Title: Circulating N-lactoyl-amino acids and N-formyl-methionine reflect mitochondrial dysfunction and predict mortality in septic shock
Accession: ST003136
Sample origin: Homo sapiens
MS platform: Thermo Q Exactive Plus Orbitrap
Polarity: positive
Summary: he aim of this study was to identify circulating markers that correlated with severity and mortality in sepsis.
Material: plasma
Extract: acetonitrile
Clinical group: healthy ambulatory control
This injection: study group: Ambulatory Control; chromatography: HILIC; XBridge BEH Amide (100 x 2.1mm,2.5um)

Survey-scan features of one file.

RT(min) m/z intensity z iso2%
5.26 202.082 1.1e5 - -
5.26 254.100 8.8e4 - -
5.26 112.051 7.6e4 - -
5.26 210.073 7.1e4 - -
5.26 82.053 4.8e4 - -
5.28 396.108 1.1e6 - -
5.28 285.156 6.4e5 - -
5.28 156.077 5.8e5 - -
5.28 205.119 4.8e5 - -
5.28 208.064 4.6e5 - -
5.28 413.141 4.3e5 - -
5.28 164.092 3.5e5 - -
5.28 229.088 3.2e5 - -
5.28 176.092 2.7e5 - -
5.28 147.113 2.6e5 - -
5.28 110.071 2.3e5 - -
5.28 180.069 1.7e5 - -
5.28 208.118 1.5e5 - -
5.28 258.109 1.5e5 - -
5.28 244.093 1.2e5 - -
5.28 227.139 1.2e5 - -
5.28 82.065 1.1e5 - -
5.28 349.151 8.9e4 - -
5.28 249.085 7.3e4 - -
5.28 265.105 7.0e4 - -
5.28 270.096 6.0e4 - -
5.28 184.108 5.5e4 - -
5.28 89.071 5.3e4 - -
5.28 139.050 5.2e4 - -
5.28 136.062 5.1e4 - -
5.28 327.008 4.2e4 - -
5.30 147.076 5.5e5 - -
5.30 334.140 5.1e5 - -
5.30 337.064 4.9e5 - -
5.30 190.107 4.1e5 1 -
5.30 245.161 3.9e5 - -
5.30 210.062 3.0e5 - -
5.30 188.092 1.4e5 - -
5.30 337.143 1.2e5 - -
5.30 213.123 1.2e5 - -
5.30 194.102 1.1e5 - -
5.30 255.145 1.0e5 - -
5.30 227.103 9.2e4 - -
5.30 74.024 6.5e4 - -
5.30 172.097 5.6e4 - -
5.30 138.066 4.8e4 - -
5.30 314.147 4.3e4 - -
5.32 114.092 1.0e6 1 -
5.32 201.037 7.7e5 - -
5.32 191.018 7.2e5 - -
5.32 102.055 6.9e5 - -
5.32 114.066 5.6e5 - -
5.32 88.076 5.5e5 - -
5.32 215.139 5.3e5 1 -
5.32 267.109 4.4e5 - -
5.32 267.120 2.0e5 - -
5.32 228.098 2.0e5 - -
5.32 359.046 1.9e5 - -
5.32 393.083 1.6e5 - -
5.32 245.150 1.5e5 - -
5.32 346.222 1.5e5 - -
5.32 170.093 1.1e5 - -
5.32 232.044 8.0e4 - -
5.32 243.134 6.4e4 - -
5.32 181.097 5.0e4 - -
5.34 417.198 8.6e5 1 -
5.34 213.000 8.0e5 - -
5.34 194.118 5.5e5 - -
5.34 202.069 3.4e5 - -
5.34 307.026 2.9e5 - -
5.34 169.061 2.7e5 - -
5.34 184.058 2.3e5 - -
5.34 85.040 2.2e5 - -
5.34 548.292 2.1e5 - -
5.34 313.047 1.9e5 - -
5.34 150.039 1.8e5 - -
5.34 208.089 1.5e5 - -
5.34 549.056 1.5e5 - -
5.34 349.073 1.3e5 - -
5.34 230.187 9.8e4 - -
5.34 101.071 9.7e4 - -
5.34 355.094 8.5e4 - -
5.34 187.144 7.7e4 - -
5.34 344.207 7.6e4 - -
5.34 87.047 6.4e4 - -
5.34 226.155 6.3e4 - -
5.34 120.011 5.5e4 - -
5.34 200.128 5.4e4 - -
5.34 73.076 5.4e4 - -
5.34 133.097 5.3e4 - -
5.34 120.056 5.0e4 - -
5.34 182.118 4.7e4 - -
5.34 127.087 4.2e4 - -
5.34 142.061 4.1e4 - -
5.34 173.129 4.0e4 - -
5.36 159.077 5.6e5 - -
5.36 93.065 5.5e5 - -
5.36 131.082 4.2e5 - -
5.36 249.037 2.8e5 - -
5.36 75.055 2.7e5 - -
5.36 160.108 2.0e5 - -
5.36 255.108 1.4e5 - -
5.36 97.076 1.3e5 - -
5.36 272.134 1.2e5 - -
5.36 104.992 1.0e5 - -
5.36 144.079 8.2e4 - -
5.36 76.076 7.0e4 - -
5.38 245.107 9.0e5 - -
5.38 375.099 2.2e5 - -
5.38 273.108 2.0e5 - -
5.38 156.102 1.2e5 - -
5.38 402.098 8.9e4 - -
5.40 176.128 3.8e5 - -
5.42 146.118 6.7e5 - -
5.42 198.053 4.9e5 - -
5.42 120.966 4.7e5 - -
5.42 158.022 4.5e5 - -
5.42 282.903 2.4e5 - -
5.42 78.956 2.1e5 - -
5.42 414.744 2.1e5 - -
5.42 378.786 1.9e5 - -
5.44 182.058 5.2e5 - -
5.44 244.948 4.6e5 - -
5.44 176.866 3.6e5 - -
5.44 267.111 2.6e5 - -
5.44 136.958 2.3e5 - -
5.44 179.982 2.3e5 - -
5.44 278.830 2.2e5 - -
5.44 670.716 2.0e5 - -
5.44 169.961 1.7e5 - -
5.44 232.073 1.6e5 - -
5.44 218.043 1.4e5 - -
5.44 176.864 1.3e5 - -
5.44 314.845 1.3e5 - -
5.44 212.956 1.1e5 - -
5.44 279.111 1.0e5 - -
5.46 472.786 1.0e6 - -
5.46 668.737 6.4e5 - -
5.46 274.910 4.8e5 - -
5.46 256.982 4.7e5 - -
5.46 84.911 4.3e5 - -
5.46 263.003 3.2e5 - -
5.46 356.855 3.1e5 - -
5.46 166.951 2.2e5 - -
5.46 610.718 2.1e5 - -
5.46 191.982 2.0e5 - -
5.46 510.741 2.0e5 - -
5.46 534.786 1.9e5 - -
5.46 650.785 1.7e5 - -
5.46 434.830 1.7e5 - -
5.46 454.832 1.6e5 - -
5.46 338.851 1.1e5 - -
5.46 342.924 7.7e4 - -
5.47 374.809 1.1e6 - -
5.47 822.779 1.1e6 - -
5.47 122.925 1.1e6 - -
5.47 434.867 1.0e6 - -
5.47 414.897 9.8e5 1 31
5.47 862.715 9.6e5 1 70
5.47 318.879 9.1e5 - -
5.47 630.824 8.5e5 - -
5.47 824.778 8.0e5 - -
5.47 584.815 7.7e5 - -
5.47 630.782 6.7e5 - -
5.47 960.691 6.2e5 - -
5.47 388.861 6.2e5 - -
5.47 194.905 6.1e5 - -
5.47 220.902 5.6e5 - -
5.47 512.874 5.3e5 - -
5.47 962.683 5.3e5 - -
5.47 112.896 5.2e5 - -
5.47 532.806 5.2e5 - -
5.47 214.084 5.0e5 - -
5.47 488.836 4.9e5 - -
5.47 804.672 4.7e5 - -
5.47 428.796 4.5e5 - -
5.47 670.737 4.4e5 - -
5.47 766.715 4.3e5 1 65
5.47 618.770 4.3e5 - -
5.47 376.806 4.3e5 - -
5.47 920.757 4.2e5 - -
5.47 570.762 4.1e5 - -
5.47 474.784 4.1e5 - -
5.47 736.715 4.0e5 1 -
5.47 294.880 3.9e5 - -
5.47 608.718 3.9e5 - -
5.47 610.851 3.9e5 - -
5.47 513.054 3.8e5 - -
5.47 586.813 3.7e5 - -
5.47 687.723 3.5e5 - -
5.47 716.746 3.5e5 - -
5.47 632.783 3.4e5 - -
5.47 376.825 3.4e5 - -
5.47 220.942 3.3e5 - -
5.47 617.772 3.2e5 - -
5.47 474.803 3.1e5 - -
5.47 138.933 2.8e5 - -
5.47 706.695 2.7e5 - -
5.47 728.802 2.7e5 - -
5.47 715.749 2.6e5 - -
5.47 638.737 2.6e5 - -
5.47 320.877 2.6e5 - -
5.47 806.669 2.4e5 - -
5.47 624.750 2.4e5 - -
5.47 236.903 2.4e5 - -
5.47 572.761 2.3e5 - -
5.47 514.833 2.3e5 - -
5.47 526.773 2.2e5 - -
5.47 785.703 2.1e5 - -
5.47 637.740 2.0e5 - -
5.47 315.879 2.0e5 - -
5.47 588.751 1.8e5 - -
5.47 670.759 1.8e5 - -
5.47 514.873 1.8e5 - -
5.47 534.805 1.8e5 - -
5.47 572.780 1.7e5 - -
5.47 83.222 1.6e5 - -
5.47 358.853 1.6e5 - -
5.47 355.012 1.6e5 - -
5.47 756.683 1.5e5 - -
5.47 416.855 1.4e5 - -
5.47 552.809 1.4e5 - -
5.47 534.824 1.2e5 - -
5.47 612.850 1.2e5 - -
5.47 121.916 1.1e5 - -
5.47 338.869 8.4e4 - -
5.47 278.849 7.7e4 - -
5.49 94.932 5.9e5 - -
5.49 77.927 4.9e5 - -
5.49 432.851 3.9e5 - -
5.49 632.760 3.1e5 - -
5.49 390.858 3.0e5 - -
5.49 922.755 2.9e5 - -
5.49 138.933 2.8e5 - -
5.49 265.036 2.3e5 - -
5.49 94.934 2.3e5 - -
5.49 770.695 1.5e5 - -
5.49 124.923 1.2e5 - -
5.49 182.888 1.0e5 - -
5.51 132.066 1.2e6 - -
5.51 655.852 1.1e6 1 50
5.51 207.978 6.2e5 - -
5.51 756.839 5.7e5 - -
5.51 698.796 4.7e5 - -
5.51 332.911 3.5e5 - -
5.51 136.960 2.6e5 - -
5.51 109.917 2.5e5 - -
5.51 79.990 2.4e5 - -
5.51 753.828 2.3e5 - -
5.51 695.784 2.1e5 - -
5.51 348.957 1.7e5 - -
5.51 359.845 1.4e5 - -
5.51 234.957 7.5e4 - -
5.53 224.943 1.1e6 - -
5.53 404.866 1.1e6 - -
5.53 687.888 1.1e6 - -
5.53 690.898 1.0e6 - -
5.53 562.883 9.5e5 - -
5.53 319.910 9.4e5 - -
5.53 589.911 9.3e5 - -
5.53 491.935 9.3e5 - -
5.53 592.921 9.1e5 - -
5.53 401.856 8.0e5 - -
5.53 292.970 6.7e5 - -
5.53 494.945 6.4e5 - -
5.53 221.933 5.9e5 - -
5.53 461.895 5.7e5 - -
5.53 306.889 5.4e5 - -
5.53 689.888 5.3e5 - -
5.53 324.918 5.3e5 - -
5.53 366.911 4.6e5 - -
5.53 692.898 4.5e5 - -
5.53 502.843 4.5e5 - -
5.53 406.864 4.0e5 - -
5.53 591.910 3.8e5 - -
5.53 562.863 3.7e5 - -
5.53 121.923 3.5e5 - -
5.53 176.882 3.4e5 - -
5.53 303.879 3.3e5 - -
5.53 226.941 3.1e5 - -
5.53 172.973 3.1e5 - -
5.53 321.908 2.9e5 - -
5.53 368.926 2.8e5 - -
5.53 420.897 2.7e5 - -
5.53 518.874 2.6e5 - -
5.53 758.840 2.6e5 - -
5.53 363.901 2.6e5 - -
5.53 94.933 2.5e5 - -
5.53 504.841 2.4e5 - -
5.53 796.774 2.4e5 - -
5.53 700.796 2.2e5 - -
5.53 464.887 2.2e5 - -
5.53 140.918 2.2e5 - -
5.53 270.950 2.1e5 - -
5.53 564.881 2.0e5 - -
5.53 894.750 2.0e5 - -
5.53 365.916 1.7e5 - -
5.53 86.909 1.6e5 - -
5.53 504.822 1.5e5 - -
5.53 662.818 1.3e5 - -
5.53 286.957 1.2e5 - -
5.53 222.900 1.2e5 - -
5.53 633.787 1.1e5 - -
5.53 79.925 8.3e4 - -
5.53 896.745 7.6e4 - -
5.55 376.018 6.1e5 - -
5.55 499.833 3.6e5 - -
5.55 600.820 2.9e5 - -
5.55 406.845 1.9e5 - -
5.55 178.865 1.2e5 - -
5.55 632.802 1.1e5 - -
5.57 209.987 9.8e5 - -
5.57 136.947 9.5e5 - -
5.57 172.031 8.8e5 - -
5.57 308.984 8.4e5 - -
5.57 152.022 7.5e5 - -
5.57 441.958 7.3e5 - -
5.57 171.036 5.9e5 - -
5.57 345.979 4.7e5 - -
5.57 155.041 4.3e5 - -
5.57 403.943 4.2e5 - -
5.57 539.935 3.4e5 - -
5.57 179.877 2.0e5 - -
5.57 114.893 1.7e5 - -
5.57 104.071 8.7e4 - -
5.57 301.971 8.1e4 - -
5.59 178.880 5.3e5 - -
5.59 98.926 2.5e5 - -
5.59 136.952 2.2e5 - -
5.59 227.949 1.8e5 - -
5.61 138.920 1.1e6 - -
5.61 405.079 7.6e5 - -
5.61 412.764 4.3e5 - -
5.61 214.084 3.6e5 - -
5.61 474.764 3.3e5 - -
5.61 309.100 2.9e5 - -
5.61 338.832 2.0e5 - -
5.61 414.762 1.8e5 - -
5.61 572.741 1.6e5 - -
5.61 115.029 1.5e5 - -
5.61 476.763 1.5e5 - -
5.61 334.815 9.2e4 - -
5.61 242.967 8.1e4 - -
5.61 574.721 7.8e4 - -
5.63 208.119 1.0e6 - -
5.63 314.787 9.9e5 - -
5.63 232.842 9.4e5 - -
5.63 276.832 8.4e5 - -
5.63 118.061 6.8e5 - -
5.63 376.788 6.2e5 - -
5.63 396.022 4.4e5 - -
5.63 316.785 3.6e5 - -
5.63 210.123 3.1e5 - -
5.63 288.075 3.0e5 - -
5.63 476.744 2.7e5 - -
5.63 378.785 2.4e5 - -
5.63 234.840 2.4e5 - -
5.63 201.066 2.0e5 - -
5.63 182.945 1.4e5 - -
5.63 77.073 1.2e5 - -
5.63 438.788 9.3e4 - -
5.63 91.054 8.2e4 - -
5.65 361.173 7.6e5 - -
5.65 213.064 6.4e5 - -
5.65 197.975 6.2e5 - -
5.65 176.128 5.9e5 - -
5.65 178.951 5.6e5 - -
5.65 251.019 3.2e5 - -
5.65 414.744 3.0e5 - -
5.65 370.754 1.8e5 - -
5.65 638.700 1.7e5 - -
5.65 205.086 1.4e5 - -
5.65 576.700 1.4e5 - -
5.65 478.742 1.2e5 - -
5.65 323.989 1.2e5 - -
5.65 640.698 9.7e4 - -
5.65 416.741 9.3e4 - -
5.67 237.181 1.2e6 - -
5.67 323.218 1.1e6 - -
5.67 172.166 1.1e6 - -
5.67 233.933 7.4e5 - -
5.67 333.889 3.2e5 - -
5.67 152.141 2.2e5 - -
5.67 85.028 1.9e5 - -
5.67 235.931 1.7e5 - -
5.67 118.123 1.1e5 - -
5.67 207.918 1.1e5 - -
5.67 72.081 8.5e4 - -
5.69 163.110 1.1e6 - -
5.69 102.091 6.4e5 - -
5.69 160.134 6.0e5 - -
5.69 355.012 5.7e5 - -
5.69 103.039 5.1e5 - -
5.69 111.148 4.0e5 - -
5.69 124.087 3.0e5 - -
5.69 392.967 2.8e5 - -
5.69 286.033 1.7e5 - -
5.69 279.101 7.2e4 - -
5.71 118.086 7.5e5 - -
5.71 132.102 5.8e5 - -
